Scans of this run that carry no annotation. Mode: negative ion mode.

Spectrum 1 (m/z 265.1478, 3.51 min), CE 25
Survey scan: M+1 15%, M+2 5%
<mz>265.148</mz><i>100</i>
<mz>96.959</mz><i>6</i>

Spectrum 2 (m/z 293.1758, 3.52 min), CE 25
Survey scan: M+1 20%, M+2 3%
<mz>293.178</mz><i>52</i>
<mz>249.186</mz><i>5</i>
<mz>237.112</mz><i>2</i>
<mz>236.133</mz><i>2</i>
<mz>236.105</mz><i>100</i>
<mz>221.154</mz><i>70</i>
<mz>220.146</mz><i>17</i>
<mz>193.159</mz><i>8</i>

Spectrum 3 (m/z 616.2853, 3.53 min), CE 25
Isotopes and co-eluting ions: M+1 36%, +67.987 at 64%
<mz>601.180</mz><i>5</i>
<mz>548.285</mz><i>24</i>
<mz>496.676</mz><i>5</i>
<mz>480.309</mz><i>100</i>
<mz>337.170</mz><i>5</i>
<mz>301.236</mz><i>5</i>
<mz>301.205</mz><i>8</i>
<mz>283.264</mz><i>38</i>
<mz>226.742</mz><i>11</i>
<mz>196.038</mz><i>7</i>

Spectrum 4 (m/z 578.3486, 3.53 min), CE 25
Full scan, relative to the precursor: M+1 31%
<mz>239.277</mz><i>73</i>
<mz>220.540</mz><i>74</i>
<mz>162.766</mz><i>95</i>
<mz>103.814</mz><i>81</i>
<mz>101.572</mz><i>91</i>
<mz>78.670</mz><i>100</i>

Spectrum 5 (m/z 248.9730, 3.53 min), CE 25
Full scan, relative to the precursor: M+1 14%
<mz>248.973</mz><i>100</i>
<mz>227.022</mz><i>1</i>
<mz>180.911</mz><i>1</i>
<mz>112.985</mz><i>10</i>

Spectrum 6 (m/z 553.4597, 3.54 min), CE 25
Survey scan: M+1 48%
<mz>513.921</mz><i>18</i>
<mz>485.220</mz><i>44</i>
<mz>328.234</mz><i>44</i>
<mz>301.215</mz><i>22</i>
<mz>284.246</mz><i>25</i>
<mz>277.124</mz><i>74</i>
<mz>226.180</mz><i>100</i>

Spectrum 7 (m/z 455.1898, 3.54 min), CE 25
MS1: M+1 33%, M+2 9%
<mz>455.189</mz><i>93</i>
<mz>451.159</mz><i>15</i>
<mz>423.123</mz><i>91</i>
<mz>306.058</mz><i>6</i>
<mz>267.035</mz><i>6</i>
<mz>172.955</mz><i>8</i>
<mz>116.927</mz><i>46</i>
<mz>115.920</mz><i>50</i>
<mz>100.932</mz><i>9</i>
<mz>99.925</mz><i>100</i>

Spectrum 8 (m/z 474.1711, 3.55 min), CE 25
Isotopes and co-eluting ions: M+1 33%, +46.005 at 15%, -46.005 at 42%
<mz>430.192</mz><i>42</i>
<mz>429.173</mz><i>32</i>
<mz>428.318</mz><i>21</i>
<mz>329.245</mz><i>21</i>
<mz>306.874</mz><i>19</i>
<mz>301.225</mz><i>40</i>
<mz>144.922</mz><i>26</i>
<mz>118.899</mz><i>33</i>
<mz>115.920</mz><i>100</i>
<mz>99.925</mz><i>67</i>

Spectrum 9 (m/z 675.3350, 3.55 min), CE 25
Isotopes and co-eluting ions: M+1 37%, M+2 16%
<mz>539.151</mz><i>12</i>
<mz>449.543</mz><i>6</i>
<mz>301.224</mz><i>15</i>
<mz>226.750</mz><i>17</i>
<mz>174.955</mz><i>13</i>
<mz>158.974</mz><i>88</i>
<mz>144.907</mz><i>7</i>
<mz>115.920</mz><i>100</i>
<mz>100.932</mz><i>8</i>

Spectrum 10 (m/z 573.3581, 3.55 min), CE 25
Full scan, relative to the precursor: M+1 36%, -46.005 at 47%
<mz>543.422</mz><i>21</i>
<mz>301.221</mz><i>51</i>
<mz>279.890</mz><i>21</i>
<mz>277.124</mz><i>100</i>
<mz>267.232</mz><i>37</i>
<mz>207.015</mz><i>20</i>
<mz>176.203</mz><i>19</i>
<mz>174.955</mz><i>31</i>
<mz>144.905</mz><i>20</i>

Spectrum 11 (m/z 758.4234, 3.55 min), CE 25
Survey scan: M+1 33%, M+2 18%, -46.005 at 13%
<mz>477.836</mz><i>6</i>
<mz>429.173</mz><i>100</i>
<mz>425.141</mz><i>11</i>
<mz>411.165</mz><i>8</i>
<mz>301.227</mz><i>6</i>
<mz>250.238</mz><i>5</i>
<mz>116.927</mz><i>24</i>
<mz>115.919</mz><i>34</i>
<mz>99.925</mz><i>34</i>
<mz>80.111</mz><i>5</i>

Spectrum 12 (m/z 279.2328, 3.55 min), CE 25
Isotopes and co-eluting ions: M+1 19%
<mz>279.306</mz><i>1</i>
<mz>279.233</mz><i>100</i>
<mz>279.160</mz><i>1</i>

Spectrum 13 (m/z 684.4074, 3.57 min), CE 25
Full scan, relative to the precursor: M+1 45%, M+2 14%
<mz>548.286</mz><i>7</i>
<mz>480.308</mz><i>45</i>
<mz>419.152</mz><i>6</i>
<mz>405.174</mz><i>74</i>
<mz>379.158</mz><i>100</i>
<mz>283.264</mz><i>15</i>
<mz>226.915</mz><i>12</i>
<mz>116.928</mz><i>18</i>
<mz>115.920</mz><i>11</i>
<mz>99.925</mz><i>13</i>

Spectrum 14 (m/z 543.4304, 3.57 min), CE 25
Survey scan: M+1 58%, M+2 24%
<mz>490.482</mz><i>51</i>
<mz>483.318</mz><i>71</i>
<mz>309.748</mz><i>53</i>
<mz>279.119</mz><i>100</i>
<mz>277.123</mz><i>61</i>
<mz>158.856</mz><i>47</i>

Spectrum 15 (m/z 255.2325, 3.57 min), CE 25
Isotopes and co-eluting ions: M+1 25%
<mz>255.232</mz><i>100</i>
<mz>186.929</mz><i>14</i>

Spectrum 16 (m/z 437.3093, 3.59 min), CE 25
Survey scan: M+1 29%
<mz>437.310</mz><i>100</i>
<mz>301.240</mz><i>2</i>
<mz>255.232</mz><i>1</i>
<mz>164.927</mz><i>1</i>
<mz>158.893</mz><i>1</i>
<mz>152.996</mz><i>2</i>

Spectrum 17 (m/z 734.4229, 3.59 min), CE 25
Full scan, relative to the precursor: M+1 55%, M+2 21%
<mz>455.191</mz><i>19</i>
<mz>429.174</mz><i>73</i>
<mz>411.161</mz><i>7</i>
<mz>405.174</mz><i>100</i>
<mz>379.159</mz><i>40</i>
<mz>301.222</mz><i>8</i>
<mz>116.927</mz><i>30</i>
<mz>115.920</mz><i>35</i>
<mz>110.944</mz><i>7</i>
<mz>99.925</mz><i>49</i>

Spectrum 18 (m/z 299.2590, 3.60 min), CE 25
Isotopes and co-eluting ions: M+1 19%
<mz>299.259</mz><i>100</i>
<mz>295.155</mz><i>4</i>
<mz>294.233</mz><i>3</i>
<mz>239.041</mz><i>9</i>
<mz>231.931</mz><i>3</i>
<mz>187.941</mz><i>6</i>
<mz>112.985</mz><i>4</i>

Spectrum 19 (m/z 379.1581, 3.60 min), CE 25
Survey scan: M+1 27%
<mz>379.158</mz><i>100</i>
<mz>375.126</mz><i>4</i>
<mz>367.158</mz><i>2</i>
<mz>361.147</mz><i>2</i>
<mz>335.168</mz><i>3</i>
<mz>174.956</mz><i>12</i>
<mz>116.927</mz><i>25</i>
<mz>115.920</mz><i>10</i>
<mz>100.933</mz><i>2</i>
<mz>99.925</mz><i>16</i>

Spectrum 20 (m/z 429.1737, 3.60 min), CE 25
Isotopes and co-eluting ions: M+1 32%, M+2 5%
<mz>429.174</mz><i>100</i>
<mz>425.143</mz><i>12</i>
<mz>411.164</mz><i>16</i>
<mz>239.001</mz><i>8</i>
<mz>165.074</mz><i>12</i>
<mz>164.071</mz><i>21</i>
<mz>116.928</mz><i>37</i>
<mz>115.920</mz><i>100</i>
<mz>100.933</mz><i>9</i>
<mz>99.925</mz><i>84</i>

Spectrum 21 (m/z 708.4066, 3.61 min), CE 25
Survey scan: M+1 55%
<mz>584.677</mz><i>5</i>
<mz>548.925</mz><i>5</i>
<mz>429.174</mz><i>50</i>
<mz>411.161</mz><i>8</i>
<mz>405.174</mz><i>20</i>
<mz>403.156</mz><i>24</i>
<mz>379.158</mz><i>100</i>
<mz>116.928</mz><i>22</i>
<mz>115.920</mz><i>30</i>
<mz>99.925</mz><i>31</i>

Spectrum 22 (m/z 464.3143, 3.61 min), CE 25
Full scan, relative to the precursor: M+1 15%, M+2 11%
<mz>464.315</mz><i>100</i>
<mz>403.265</mz><i>3</i>
<mz>301.233</mz><i>3</i>
<mz>267.269</mz><i>5</i>
<mz>228.023</mz><i>3</i>
<mz>228.001</mz><i>2</i>
<mz>196.037</mz><i>20</i>
<mz>174.954</mz><i>2</i>
<mz>140.010</mz><i>6</i>
<mz>78.958</mz><i>4</i>

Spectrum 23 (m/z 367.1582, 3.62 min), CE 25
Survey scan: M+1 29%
<mz>367.158</mz><i>100</i>
<mz>355.158</mz><i>5</i>
<mz>323.168</mz><i>3</i>
<mz>299.257</mz><i>2</i>
<mz>230.082</mz><i>3</i>
<mz>116.928</mz><i>22</i>
<mz>115.920</mz><i>7</i>
<mz>100.932</mz><i>2</i>
<mz>99.925</mz><i>8</i>

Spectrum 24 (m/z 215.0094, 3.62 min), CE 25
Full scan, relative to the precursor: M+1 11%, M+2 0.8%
<mz>215.128</mz><i>1</i>
<mz>215.072</mz><i>1</i>
<mz>215.058</mz><i>1</i>
<mz>215.048</mz><i>1</i>
<mz>215.009</mz><i>100</i>
<mz>214.960</mz><i>1</i>

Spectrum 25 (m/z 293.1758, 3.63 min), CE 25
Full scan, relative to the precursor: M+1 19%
<mz>293.178</mz><i>50</i>
<mz>249.187</mz><i>4</i>
<mz>236.133</mz><i>2</i>
<mz>236.105</mz><i>100</i>
<mz>236.077</mz><i>2</i>
<mz>221.154</mz><i>71</i>
<mz>221.129</mz><i>2</i>
<mz>220.146</mz><i>17</i>
<mz>207.138</mz><i>2</i>
<mz>193.160</mz><i>8</i>

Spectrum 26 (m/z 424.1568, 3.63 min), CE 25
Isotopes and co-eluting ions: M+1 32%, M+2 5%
<mz>388.170</mz><i>23</i>
<mz>379.158</mz><i>100</i>
<mz>301.239</mz><i>13</i>
<mz>301.205</mz><i>11</i>
<mz>144.922</mz><i>32</i>
<mz>118.899</mz><i>67</i>
<mz>116.927</mz><i>22</i>
<mz>115.920</mz><i>98</i>
<mz>100.932</mz><i>9</i>
<mz>99.925</mz><i>94</i>

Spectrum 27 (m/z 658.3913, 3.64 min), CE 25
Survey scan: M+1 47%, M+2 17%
<mz>393.136</mz><i>4</i>
<mz>379.213</mz><i>5</i>
<mz>379.158</mz><i>100</i>
<mz>378.357</mz><i>3</i>
<mz>327.229</mz><i>3</i>
<mz>301.232</mz><i>5</i>
<mz>301.197</mz><i>3</i>
<mz>116.927</mz><i>11</i>
<mz>115.920</mz><i>3</i>
<mz>99.925</mz><i>8</i>

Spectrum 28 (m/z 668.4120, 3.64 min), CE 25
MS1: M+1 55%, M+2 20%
<mz>668.412</mz><i>100</i>
<mz>395.154</mz><i>15</i>
<mz>388.170</mz><i>37</i>
<mz>362.156</mz><i>40</i>
<mz>279.233</mz><i>8</i>
<mz>255.232</mz><i>6</i>
<mz>228.093</mz><i>9</i>
<mz>158.975</mz><i>8</i>
<mz>115.920</mz><i>11</i>
<mz>99.925</mz><i>19</i>

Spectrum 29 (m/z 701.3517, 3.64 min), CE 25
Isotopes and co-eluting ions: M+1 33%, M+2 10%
<mz>565.164</mz><i>8</i>
<mz>301.224</mz><i>13</i>
<mz>284.928</mz><i>5</i>
<mz>174.955</mz><i>10</i>
<mz>158.975</mz><i>92</i>
<mz>119.018</mz><i>6</i>
<mz>115.920</mz><i>100</i>
<mz>100.932</mz><i>8</i>

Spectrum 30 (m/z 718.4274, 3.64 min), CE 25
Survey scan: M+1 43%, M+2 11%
<mz>718.426</mz><i>100</i>
<mz>597.559</mz><i>16</i>
<mz>421.169</mz><i>24</i>
<mz>412.170</mz><i>20</i>
<mz>388.170</mz><i>33</i>
<mz>362.155</mz><i>17</i>
<mz>353.082</mz><i>13</i>
<mz>115.920</mz><i>15</i>
<mz>99.925</mz><i>40</i>
<mz>92.969</mz><i>13</i>

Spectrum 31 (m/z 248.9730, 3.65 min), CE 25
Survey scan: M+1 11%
<mz>248.973</mz><i>100</i>
<mz>180.912</mz><i>1</i>
<mz>112.985</mz><i>9</i>

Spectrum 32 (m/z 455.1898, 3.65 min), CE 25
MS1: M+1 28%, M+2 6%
<mz>455.190</mz><i>77</i>
<mz>451.159</mz><i>20</i>
<mz>423.121</mz><i>26</i>
<mz>301.223</mz><i>8</i>
<mz>280.040</mz><i>6</i>
<mz>267.033</mz><i>8</i>
<mz>227.013</mz><i>8</i>
<mz>116.928</mz><i>41</i>
<mz>115.920</mz><i>48</i>
<mz>99.925</mz><i>100</i>

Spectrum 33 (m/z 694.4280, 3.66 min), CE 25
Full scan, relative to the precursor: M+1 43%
<mz>694.426</mz><i>100</i>
<mz>512.270</mz><i>7</i>
<mz>421.167</mz><i>29</i>
<mz>388.171</mz><i>73</i>
<mz>370.161</mz><i>8</i>
<mz>305.247</mz><i>10</i>
<mz>301.223</mz><i>9</i>
<mz>116.927</mz><i>7</i>
<mz>115.920</mz><i>6</i>
<mz>99.925</mz><i>22</i>

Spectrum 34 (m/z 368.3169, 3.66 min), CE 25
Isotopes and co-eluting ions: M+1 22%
<mz>368.317</mz><i>100</i>
<mz>324.327</mz><i>3</i>
<mz>164.927</mz><i>1</i>
<mz>130.086</mz><i>43</i>
<mz>117.928</mz><i>2</i>
<mz>116.927</mz><i>2</i>
<mz>99.925</mz><i>7</i>

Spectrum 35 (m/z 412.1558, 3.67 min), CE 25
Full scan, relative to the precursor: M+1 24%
<mz>367.157</mz><i>100</i>
<mz>155.951</mz><i>55</i>
<mz>115.920</mz><i>88</i>
<mz>99.925</mz><i>94</i>
<mz>92.078</mz><i>23</i>
<mz>87.925</mz><i>24</i>

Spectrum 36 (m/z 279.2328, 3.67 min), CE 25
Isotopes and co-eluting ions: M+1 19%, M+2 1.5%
<mz>279.326</mz><i>1</i>
<mz>279.233</mz><i>100</i>
<mz>279.160</mz><i>2</i>

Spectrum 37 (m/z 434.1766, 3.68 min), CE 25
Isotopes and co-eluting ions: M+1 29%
<mz>434.178</mz><i>63</i>
<mz>404.166</mz><i>79</i>
<mz>372.174</mz><i>36</i>
<mz>350.076</mz><i>34</i>
<mz>301.227</mz><i>65</i>
<mz>226.773</mz><i>48</i>
<mz>226.749</mz><i>100</i>
<mz>140.924</mz><i>29</i>
<mz>99.925</mz><i>58</i>
<mz>87.028</mz><i>28</i>

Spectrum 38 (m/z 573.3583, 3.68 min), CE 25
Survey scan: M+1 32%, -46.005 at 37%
<mz>491.174</mz><i>52</i>
<mz>301.222</mz><i>100</i>
<mz>277.124</mz><i>91</i>
<mz>174.956</mz><i>63</i>
<mz>120.100</mz><i>56</i>

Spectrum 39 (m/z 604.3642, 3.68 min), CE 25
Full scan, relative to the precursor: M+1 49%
<mz>384.751</mz><i>49</i>
<mz>301.212</mz><i>78</i>
<mz>227.982</mz><i>100</i>
<mz>179.836</mz><i>53</i>

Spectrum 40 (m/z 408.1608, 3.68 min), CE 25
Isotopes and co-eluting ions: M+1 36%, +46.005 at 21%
<mz>382.182</mz><i>54</i>
<mz>346.160</mz><i>35</i>
<mz>301.242</mz><i>32</i>
<mz>301.207</mz><i>51</i>
<mz>116.928</mz><i>62</i>
<mz>115.920</mz><i>50</i>
<mz>110.943</mz><i>31</i>
<mz>101.923</mz><i>59</i>
<mz>100.925</mz><i>49</i>
<mz>99.924</mz><i>100</i>

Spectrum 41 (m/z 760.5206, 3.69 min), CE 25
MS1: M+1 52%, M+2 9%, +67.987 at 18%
<mz>760.519</mz><i>100</i>
<mz>523.471</mz><i>4</i>
<mz>455.192</mz><i>12</i>
<mz>405.172</mz><i>22</i>
<mz>401.146</mz><i>4</i>
<mz>301.224</mz><i>5</i>
<mz>129.141</mz><i>4</i>
<mz>119.035</mz><i>3</i>
<mz>116.928</mz><i>5</i>
<mz>99.925</mz><i>8</i>

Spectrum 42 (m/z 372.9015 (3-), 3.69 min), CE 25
<mz>688.336</mz><i>9</i>
<mz>305.248</mz><i>35</i>
<mz>304.914</mz><i>100</i>
<mz>304.878</mz><i>13</i>
<mz>243.989</mz><i>8</i>
<mz>183.838</mz><i>9</i>
<mz>183.137</mz><i>9</i>
<mz>174.955</mz><i>56</i>
<mz>146.417</mz><i>9</i>
<mz>144.908</mz><i>8</i>

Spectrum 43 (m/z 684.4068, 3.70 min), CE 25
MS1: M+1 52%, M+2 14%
<mz>480.305</mz><i>14</i>
<mz>405.174</mz><i>83</i>
<mz>393.135</mz><i>5</i>
<mz>379.158</mz><i>100</i>
<mz>301.229</mz><i>5</i>
<mz>283.265</mz><i>5</i>
<mz>227.227</mz><i>6</i>
<mz>116.928</mz><i>20</i>
<mz>115.920</mz><i>8</i>
<mz>99.925</mz><i>18</i>

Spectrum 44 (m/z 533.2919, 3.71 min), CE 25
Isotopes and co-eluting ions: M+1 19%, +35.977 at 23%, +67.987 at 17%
<mz>533.289</mz><i>7</i>
<mz>465.382</mz><i>2</i>
<mz>465.304</mz><i>100</i>
<mz>465.227</mz><i>2</i>
<mz>301.219</mz><i>2</i>
<mz>227.843</mz><i>2</i>

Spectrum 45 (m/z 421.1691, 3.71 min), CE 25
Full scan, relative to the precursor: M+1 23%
<mz>421.170</mz><i>100</i>
<mz>403.157</mz><i>19</i>
<mz>301.227</mz><i>9</i>
<mz>258.975</mz><i>7</i>
<mz>214.252</mz><i>6</i>
<mz>115.920</mz><i>28</i>
<mz>98.940</mz><i>7</i>

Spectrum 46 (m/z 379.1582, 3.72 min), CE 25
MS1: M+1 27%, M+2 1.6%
<mz>379.158</mz><i>100</i>
<mz>375.127</mz><i>4</i>
<mz>367.159</mz><i>2</i>
<mz>335.168</mz><i>3</i>
<mz>242.943</mz><i>2</i>
<mz>174.955</mz><i>16</i>
<mz>116.927</mz><i>26</i>
<mz>115.920</mz><i>10</i>
<mz>100.933</mz><i>2</i>
<mz>99.925</mz><i>20</i>

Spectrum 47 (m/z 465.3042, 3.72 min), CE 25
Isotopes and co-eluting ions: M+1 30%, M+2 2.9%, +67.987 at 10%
<mz>465.304</mz><i>100</i>
<mz>96.959</mz><i>5</i>

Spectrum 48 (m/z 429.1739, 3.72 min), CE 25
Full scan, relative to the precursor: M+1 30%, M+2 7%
<mz>429.174</mz><i>96</i>
<mz>425.142</mz><i>10</i>
<mz>411.161</mz><i>14</i>
<mz>301.239</mz><i>6</i>
<mz>165.074</mz><i>10</i>
<mz>164.071</mz><i>20</i>
<mz>116.928</mz><i>30</i>
<mz>115.920</mz><i>100</i>
<mz>100.933</mz><i>10</i>
<mz>99.925</mz><i>80</i>

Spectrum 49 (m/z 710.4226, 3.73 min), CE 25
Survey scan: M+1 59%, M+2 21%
<mz>546.322</mz><i>3</i>
<mz>419.155</mz><i>7</i>
<mz>405.174</mz><i>100</i>
<mz>401.143</mz><i>5</i>
<mz>387.167</mz><i>3</i>
<mz>301.214</mz><i>5</i>
<mz>294.059</mz><i>3</i>
<mz>116.927</mz><i>10</i>
<mz>115.920</mz><i>9</i>
<mz>99.925</mz><i>10</i>

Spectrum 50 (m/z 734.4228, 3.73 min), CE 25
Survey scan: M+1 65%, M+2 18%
<mz>429.174</mz><i>46</i>
<mz>405.174</mz><i>100</i>
<mz>385.080</mz><i>17</i>
<mz>379.158</mz><i>25</i>
<mz>309.160</mz><i>16</i>
<mz>301.231</mz><i>36</i>
<mz>145.932</mz><i>15</i>
<mz>116.928</mz><i>27</i>
<mz>115.920</mz><i>38</i>
<mz>99.925</mz><i>37</i>

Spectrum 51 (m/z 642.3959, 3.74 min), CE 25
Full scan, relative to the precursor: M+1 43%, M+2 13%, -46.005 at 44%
<mz>642.397</mz><i>100</i>
<mz>502.306</mz><i>11</i>
<mz>399.046</mz><i>11</i>
<mz>395.155</mz><i>24</i>
<mz>362.155</mz><i>79</i>
<mz>301.223</mz><i>30</i>
<mz>187.908</mz><i>11</i>
<mz>148.030</mz><i>11</i>
<mz>110.942</mz><i>14</i>

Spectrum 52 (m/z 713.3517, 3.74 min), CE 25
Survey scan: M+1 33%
<mz>503.225</mz><i>14</i>
<mz>448.794</mz><i>14</i>
<mz>301.209</mz><i>16</i>
<mz>279.222</mz><i>16</i>
<mz>256.989</mz><i>14</i>
<mz>168.051</mz><i>16</i>
<mz>158.975</mz><i>85</i>
<mz>115.920</mz><i>100</i>
<mz>110.940</mz><i>17</i>
<mz>100.933</mz><i>14</i>

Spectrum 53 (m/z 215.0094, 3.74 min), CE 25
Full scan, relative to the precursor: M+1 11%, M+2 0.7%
<mz>215.128</mz><i>1</i>
<mz>215.058</mz><i>1</i>
<mz>215.048</mz><i>1</i>
<mz>215.009</mz><i>100</i>
<mz>214.970</mz><i>1</i>
<mz>214.961</mz><i>1</i>

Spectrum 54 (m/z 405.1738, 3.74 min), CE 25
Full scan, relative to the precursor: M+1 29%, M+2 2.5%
<mz>405.174</mz><i>100</i>
<mz>401.142</mz><i>8</i>
<mz>387.164</mz><i>4</i>
<mz>361.184</mz><i>2</i>
<mz>294.057</mz><i>4</i>
<mz>285.042</mz><i>2</i>
<mz>116.927</mz><i>30</i>
<mz>115.920</mz><i>18</i>
<mz>100.932</mz><i>3</i>
<mz>99.925</mz><i>33</i>

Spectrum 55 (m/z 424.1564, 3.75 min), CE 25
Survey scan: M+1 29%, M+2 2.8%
<mz>379.159</mz><i>100</i>
<mz>301.224</mz><i>7</i>
<mz>168.047</mz><i>7</i>
<mz>144.922</mz><i>37</i>
<mz>144.900</mz><i>7</i>
<mz>118.898</mz><i>33</i>
<mz>116.927</mz><i>20</i>
<mz>115.920</mz><i>95</i>
<mz>114.125</mz><i>7</i>
<mz>99.925</mz><i>97</i>

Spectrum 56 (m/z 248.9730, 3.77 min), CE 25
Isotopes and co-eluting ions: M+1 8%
<mz>248.973</mz><i>100</i>
<mz>180.912</mz><i>1</i>
<mz>154.973</mz><i>1</i>
<mz>112.985</mz><i>6</i>

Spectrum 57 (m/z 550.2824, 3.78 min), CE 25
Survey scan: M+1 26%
<mz>550.282</mz><i>75</i>
<mz>466.307</mz><i>8</i>
<mz>465.304</mz><i>100</i>
<mz>465.227</mz><i>3</i>
<mz>425.970</mz><i>3</i>
<mz>301.206</mz><i>5</i>
<mz>278.915</mz><i>3</i>
<mz>110.937</mz><i>3</i>
<mz>96.959</mz><i>3</i>
<mz>77.917</mz><i>3</i>

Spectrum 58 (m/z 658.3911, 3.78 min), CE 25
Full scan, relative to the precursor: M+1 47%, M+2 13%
<mz>502.766</mz><i>4</i>
<mz>393.139</mz><i>4</i>
<mz>379.158</mz><i>100</i>
<mz>301.224</mz><i>5</i>
<mz>237.979</mz><i>3</i>
<mz>116.928</mz><i>10</i>
<mz>115.920</mz><i>6</i>
<mz>99.925</mz><i>8</i>

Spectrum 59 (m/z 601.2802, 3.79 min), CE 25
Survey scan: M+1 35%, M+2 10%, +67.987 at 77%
<mz>533.293</mz><i>30</i>
<mz>507.296</mz><i>6</i>
<mz>465.380</mz><i>3</i>
<mz>465.304</mz><i>100</i>
<mz>465.249</mz><i>2</i>
<mz>434.200</mz><i>3</i>
<mz>217.806</mz><i>3</i>

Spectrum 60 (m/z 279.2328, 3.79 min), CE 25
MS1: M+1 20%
<mz>279.327</mz><i>1</i>
<mz>279.233</mz><i>100</i>
<mz>279.160</mz><i>1</i>

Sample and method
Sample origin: Mus musculus
Mass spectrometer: Thermo Q Exactive Plus Orbitrap
Material: liver
Genotype: wild type
Method: negative mode, reversed phase C18
Treatment: 24 h fasting, no NAC
This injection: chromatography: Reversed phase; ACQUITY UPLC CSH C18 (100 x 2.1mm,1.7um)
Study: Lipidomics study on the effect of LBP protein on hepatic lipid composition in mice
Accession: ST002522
